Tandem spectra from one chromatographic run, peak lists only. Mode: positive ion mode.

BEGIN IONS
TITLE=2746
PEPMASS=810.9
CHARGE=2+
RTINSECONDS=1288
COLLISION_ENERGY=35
308.3 4
538.4 3
666.1 26
666.9 6
679.9 51
680.6 49
681.5 8
682.7 3
722.7 20
723.6 5
727.7 6
736.4 100
737.1 80
738.1 7
780.5 5
788.1 27
789.0 6
793.2 11
794.1 7
795.0 3
994.4 6
995.6 3
1065.5 10
1066.6 8
1136.7 3
1164.6 20
1165.6 17
1166.7 6
1221.7 16
1222.6 7
1223.5 5
END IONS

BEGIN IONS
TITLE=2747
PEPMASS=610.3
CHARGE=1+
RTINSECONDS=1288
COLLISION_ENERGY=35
195.1 13
236.2 7
365.3 13
366.3 4
368.3 10
397.3 100
398.3 25
436.2 9
448.3 95
449.3 23
577.3 22
578.4 7
592.4 3
END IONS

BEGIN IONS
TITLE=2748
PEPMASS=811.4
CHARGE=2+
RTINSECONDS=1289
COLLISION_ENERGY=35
308.2 5
439.4 3
456.3 3
538.4 4
666.1 25
667.0 7
680.1 96
681.2 23
714.2 4
722.6 28
723.6 6
727.7 5
728.5 5
736.4 95
737.1 100
738.0 8
787.8 15
788.6 21
793.2 12
794.2 5
994.5 6
1065.5 15
1066.5 10
1164.7 29
1165.7 17
1166.7 5
1221.6 10
1222.6 9
1223.6 3
END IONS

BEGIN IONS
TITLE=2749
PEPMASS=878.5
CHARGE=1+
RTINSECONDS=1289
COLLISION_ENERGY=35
376.4 4
378.1 4
390.4 7
408.5 69
409.5 18
570.3 6
716.5 89
717.5 25
718.7 7
732.5 100
733.5 33
734.5 5
860.7 5
861.9 3
END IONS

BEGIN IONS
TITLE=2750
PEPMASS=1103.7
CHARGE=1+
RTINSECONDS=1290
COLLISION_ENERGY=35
339.4 9
485.4 8
486.4 14
504.4 6
514.2 4
536.3 5
607.3 12
608.4 6
632.3 8
647.2 22
648.4 11
665.4 100
666.3 45
667.5 11
834.3 5
859.4 5
860.3 3
891.4 7
892.5 15
893.5 7
988.4 4
1043.5 36
1044.5 16
1045.3 12
1083.6 18
1084.7 12
1086.7 3
END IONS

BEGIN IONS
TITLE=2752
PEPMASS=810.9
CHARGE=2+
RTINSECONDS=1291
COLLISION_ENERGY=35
308.3 5
421.3 4
456.3 3
657.4 4
666.1 25
667.0 8
680.0 88
681.1 18
722.6 25
723.7 7
727.8 13
736.4 100
737.1 90
737.9 9
738.6 3
780.4 3
788.2 20
789.0 5
793.2 10
794.1 10
994.5 8
1065.5 15
1066.5 7
1164.5 32
1165.6 17
1166.7 6
1221.7 16
1222.7 8
1223.6 6
END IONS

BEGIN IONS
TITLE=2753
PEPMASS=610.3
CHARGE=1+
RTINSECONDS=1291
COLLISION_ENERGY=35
195.1 13
224.2 3
236.2 8
365.2 11
366.3 3
368.3 8
369.3 3
397.2 100
398.3 20
399.3 3
436.2 13
437.2 3
448.3 93
449.3 22
450.2 5
577.3 24
578.4 7
592.2 3
END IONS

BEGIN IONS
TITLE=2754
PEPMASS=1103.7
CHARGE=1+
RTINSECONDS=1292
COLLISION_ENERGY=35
339.3 7
485.4 12
486.4 14
504.2 5
536.3 9
598.4 5
607.3 8
632.2 5
633.5 3
647.3 24
648.4 15
665.3 100
666.3 33
667.4 14
745.4 4
834.5 8
859.3 6
891.6 8
892.6 13
893.4 7
989.5 4
1043.5 38
1044.5 26
1045.6 8
1046.6 3
1083.6 22
1084.6 13
1085.7 5
END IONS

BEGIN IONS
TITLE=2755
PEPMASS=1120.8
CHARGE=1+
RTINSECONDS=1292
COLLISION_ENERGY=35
486.5 8
603.6 4
647.2 7
648.4 14
665.4 40
666.4 52
667.5 9
697.9 6
731.6 4
811.0 9
821.9 5
861.7 5
876.7 3
892.5 5
893.7 20
959.7 6
970.5 5
980.6 12
985.2 9
997.8 10
1016.8 5
1026.3 4
1044.4 44
1045.2 10
1075.3 4
1083.5 6
1084.7 17
1086.9 7
1088.6 5
1094.6 5
1097.5 7
1099.8 4
1101.2 19
1101.9 12
1102.6 100
1104.0 6
END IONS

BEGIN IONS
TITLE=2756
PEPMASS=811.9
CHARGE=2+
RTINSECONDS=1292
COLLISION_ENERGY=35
308.3 4
439.3 3
665.8 7
666.6 13
679.8 31
680.6 27
681.5 4
722.4 7
723.1 10
727.9 7
736.6 100
737.5 21
787.9 10
788.6 9
793.1 5
793.8 6
994.7 4
1065.5 7
1066.5 4
1164.6 14
1165.5 13
1166.6 3
1221.7 6
1222.6 5
END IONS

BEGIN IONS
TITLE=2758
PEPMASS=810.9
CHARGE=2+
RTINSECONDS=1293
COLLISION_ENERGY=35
666.1 19
667.1 3
679.9 45
680.6 36
722.6 16
723.5 3
727.9 7
736.7 100
737.6 13
788.0 10
788.6 9
789.6 3
792.8 4
793.6 8
994.4 4
1065.5 9
1066.6 6
1164.0 3
1164.6 20
1165.6 12
1221.7 8
1222.6 5
1223.7 3
END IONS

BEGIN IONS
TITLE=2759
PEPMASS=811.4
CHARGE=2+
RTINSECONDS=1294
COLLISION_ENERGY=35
308.3 3
665.9 9
666.6 10
680.1 58
681.1 11
722.8 11
723.6 4
727.7 4
736.6 100
737.6 19
788.1 14
789.1 6
793.2 6
794.1 4
994.6 4
995.5 3
1065.6 9
1066.6 4
1164.6 17
1165.7 9
1166.6 3
1221.6 8
1222.6 5
END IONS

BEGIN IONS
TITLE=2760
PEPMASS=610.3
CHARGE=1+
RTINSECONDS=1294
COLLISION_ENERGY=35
174.2 3
195.1 15
236.3 6
365.2 14
366.3 4
368.3 10
397.3 100
398.4 24
399.4 4
436.2 11
448.3 90
449.4 24
577.3 24
578.3 7
END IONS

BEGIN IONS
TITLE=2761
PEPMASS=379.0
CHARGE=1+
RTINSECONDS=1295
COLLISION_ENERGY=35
310.0 100
311.1 14
312.0 23
END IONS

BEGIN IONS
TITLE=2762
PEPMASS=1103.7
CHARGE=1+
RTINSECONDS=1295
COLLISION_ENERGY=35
339.3 4
485.4 13
486.3 16
504.3 8
514.4 5
607.5 9
608.4 4
632.3 5
647.4 19
648.4 8
649.4 5
665.3 100
666.3 38
667.4 12
745.3 5
834.4 5
859.2 4
874.5 4
892.3 14
893.4 13
1043.4 34
1044.6 17
1045.5 9
1073.8 3
1083.7 25
1084.7 15
1085.7 5
1086.7 4
END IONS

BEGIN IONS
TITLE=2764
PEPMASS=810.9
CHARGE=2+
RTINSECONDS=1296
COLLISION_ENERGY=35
308.2 7
666.1 16
667.0 7
680.0 69
681.2 15
722.4 9
723.1 15
727.7 7
736.6 100
737.4 18
738.2 11
788.2 15
793.2 9
794.2 5
994.6 3
1065.6 12
1164.5 25
1165.6 14
1166.8 4
1221.6 8
1222.6 5
END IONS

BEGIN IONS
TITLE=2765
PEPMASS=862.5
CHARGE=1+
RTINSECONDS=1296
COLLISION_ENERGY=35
390.3 3
408.4 22
409.4 7
570.4 5
714.5 5
715.9 9
716.5 100
717.5 46
718.5 11
END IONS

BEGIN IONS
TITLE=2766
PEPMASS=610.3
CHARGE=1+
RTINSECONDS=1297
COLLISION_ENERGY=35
195.2 15
236.2 6
365.3 12
366.4 6
368.1 10
369.3 3
397.3 97
398.3 30
436.3 13
437.2 4
448.3 100
449.3 22
450.3 5
577.3 21
578.4 9
592.4 3
END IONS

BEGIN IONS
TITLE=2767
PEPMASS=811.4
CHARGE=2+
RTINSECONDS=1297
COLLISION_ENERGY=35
666.1 23
671.3 6
680.1 69
681.1 11
722.6 15
728.3 5
736.7 100
737.6 21
787.9 12
788.6 13
793.4 5
994.6 8
1065.6 9
1066.7 7
1164.7 19
1165.7 9
1166.6 8
1221.7 8
1222.7 6
END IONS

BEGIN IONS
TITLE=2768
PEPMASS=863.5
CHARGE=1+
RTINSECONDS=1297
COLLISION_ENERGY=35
390.4 4
408.4 23
409.4 5
570.5 6
715.7 9
716.5 100
717.5 42
718.5 10
END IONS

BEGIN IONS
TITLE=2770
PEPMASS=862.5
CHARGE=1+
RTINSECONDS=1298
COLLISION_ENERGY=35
408.4 20
409.4 5
570.4 5
714.5 4
716.5 100
717.5 42
718.6 9
END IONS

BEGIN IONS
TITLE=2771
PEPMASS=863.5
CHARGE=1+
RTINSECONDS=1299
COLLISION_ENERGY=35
390.4 4
408.3 19
409.4 5
570.4 4
716.5 100
717.5 38
718.5 10
END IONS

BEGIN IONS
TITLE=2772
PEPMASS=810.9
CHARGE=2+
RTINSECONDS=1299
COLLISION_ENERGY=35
308.2 5
538.5 3
665.9 14
666.5 14
667.6 3
672.2 3
680.1 100
681.1 18
722.7 28
723.5 6
727.7 6
728.4 8
736.4 97
737.1 69
738.0 8
788.0 19
788.7 20
793.1 9
794.1 6
994.6 8
995.5 4
1065.5 12
1066.4 8
1164.6 25
1165.6 18
1166.7 6
1221.7 20
1222.7 5
1223.7 4
END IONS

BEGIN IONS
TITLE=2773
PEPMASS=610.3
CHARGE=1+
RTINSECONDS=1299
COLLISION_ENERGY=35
195.1 15
224.1 4
236.2 8
365.3 11
366.3 4
368.3 10
397.2 100
398.3 22
399.4 3
434.3 3
436.2 11
437.2 3
448.3 91
449.3 24
450.3 4
577.3 20
578.3 9
END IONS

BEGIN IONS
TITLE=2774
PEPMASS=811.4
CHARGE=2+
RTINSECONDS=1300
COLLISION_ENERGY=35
308.3 5
439.1 4
456.3 4
538.3 4
555.3 3
666.2 26
667.0 9
680.2 100
681.1 19
682.3 3
714.2 3
722.4 14
723.0 16
727.8 5
736.4 95
737.0 72
737.6 35
788.2 35
789.0 4
793.2 18
794.1 8
994.5 6
1065.5 12
1066.6 9
1164.6 32
1165.6 20
1166.6 7
1221.5 14
1222.6 10
1223.8 4
END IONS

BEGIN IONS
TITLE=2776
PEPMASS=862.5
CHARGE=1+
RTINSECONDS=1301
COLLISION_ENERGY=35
390.4 3
408.4 21
409.4 6
570.5 6
716.5 100
717.5 45
718.5 10
END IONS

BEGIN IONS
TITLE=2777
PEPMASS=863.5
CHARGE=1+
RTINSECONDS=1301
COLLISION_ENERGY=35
390.3 4
408.4 19
409.4 6
570.4 5
716.5 100
717.5 43
718.5 10
END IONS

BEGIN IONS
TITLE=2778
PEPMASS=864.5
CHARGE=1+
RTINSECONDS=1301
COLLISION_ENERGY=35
408.4 21
409.5 7
570.5 5
716.5 100
717.5 43
718.5 12
END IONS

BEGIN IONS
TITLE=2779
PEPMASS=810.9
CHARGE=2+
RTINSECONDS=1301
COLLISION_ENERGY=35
665.9 10
666.5 8
667.2 3
680.1 64
681.1 9
722.6 12
723.7 5
728.1 5
736.6 100
737.6 16
788.2 18
789.0 4
793.6 8
994.5 4
1065.5 6
1066.6 3
1164.5 15
1165.6 10
1166.5 4
1221.6 8
1222.7 7
END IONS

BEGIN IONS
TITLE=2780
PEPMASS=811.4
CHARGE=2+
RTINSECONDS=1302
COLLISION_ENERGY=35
666.2 13
680.1 51
681.1 12
722.6 14
727.8 4
736.7 100
737.8 20
788.1 15
789.2 4
792.8 3
793.6 7
994.6 5
1065.5 6
1066.5 4
1164.6 15
1165.6 11
1166.6 3
1221.7 7
1222.6 5
END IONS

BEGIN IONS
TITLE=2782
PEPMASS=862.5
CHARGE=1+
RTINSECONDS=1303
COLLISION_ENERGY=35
408.4 19
409.4 7
570.4 5
716.5 100
717.5 41
718.5 10
END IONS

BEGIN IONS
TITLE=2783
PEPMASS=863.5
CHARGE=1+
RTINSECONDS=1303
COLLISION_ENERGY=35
408.4 19
409.4 6
570.5 4
716.5 100
717.5 35
718.5 11
END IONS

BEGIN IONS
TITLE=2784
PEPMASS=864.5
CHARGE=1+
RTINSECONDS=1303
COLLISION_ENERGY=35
408.4 22
409.4 6
570.5 5
716.6 100
717.5 42
718.5 10
END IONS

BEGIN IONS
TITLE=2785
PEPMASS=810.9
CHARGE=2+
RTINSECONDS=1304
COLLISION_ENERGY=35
290.4 4
308.3 3
538.4 3
555.4 4
626.4 3
666.1 25
672.1 4
680.1 100
681.0 17
722.3 13
723.0 12
723.7 4
728.0 7
736.4 99
737.1 84
738.3 8
788.2 22
789.0 8
792.8 3
793.4 4
794.1 5
994.6 9
995.4 4
1065.5 14
1066.6 8
1164.5 30
1165.7 20
1166.7 4
1221.7 13
1222.8 7
END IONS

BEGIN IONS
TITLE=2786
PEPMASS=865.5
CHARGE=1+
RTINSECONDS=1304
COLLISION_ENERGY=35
408.4 9
409.4 14
571.5 4
716.7 27
717.5 100
718.5 24
719.5 6
END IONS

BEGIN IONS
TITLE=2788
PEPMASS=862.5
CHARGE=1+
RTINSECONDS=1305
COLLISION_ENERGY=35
408.4 18
409.4 5
570.5 5
716.5 100
717.5 34
718.6 8
END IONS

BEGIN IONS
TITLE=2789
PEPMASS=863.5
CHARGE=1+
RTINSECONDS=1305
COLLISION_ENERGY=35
390.4 3
408.4 19
409.4 5
570.4 5
716.5 100
717.5 39
718.5 11
END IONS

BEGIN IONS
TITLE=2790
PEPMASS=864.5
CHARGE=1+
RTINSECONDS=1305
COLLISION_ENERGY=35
390.4 4
408.4 19
409.4 7
570.4 4
716.5 100
717.5 39
718.5 11
END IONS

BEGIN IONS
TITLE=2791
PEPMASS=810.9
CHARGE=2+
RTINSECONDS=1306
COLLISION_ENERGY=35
308.3 3
439.4 3
456.4 4
665.9 9
666.7 8
680.1 61
680.9 8
681.5 6
722.7 14
723.4 3
727.7 5
728.4 3
736.6 100
737.6 22
787.9 8
788.7 7
793.2 11
794.1 5
994.5 4
1065.6 8
1066.7 4
1164.6 16
1165.6 12
1166.7 5
1221.7 9
1222.7 5
END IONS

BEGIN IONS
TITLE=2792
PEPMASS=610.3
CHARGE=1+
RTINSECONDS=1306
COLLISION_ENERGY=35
195.1 17
236.2 9
365.3 10
366.3 4
368.2 8
395.4 3
397.3 100
398.3 22
399.2 3
436.2 12
448.3 100
449.3 24
450.3 5
577.3 19
578.4 8
591.4 3
END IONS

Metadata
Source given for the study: Solanum melongena
MS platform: LTQ-FT (Thermo Fisher Scientific)
This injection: cultivar: Senryounigou; tissue: flesh of fruit; organism: Solanum melongena
Title: Comparison of metabolites among eggplant fruit tissues
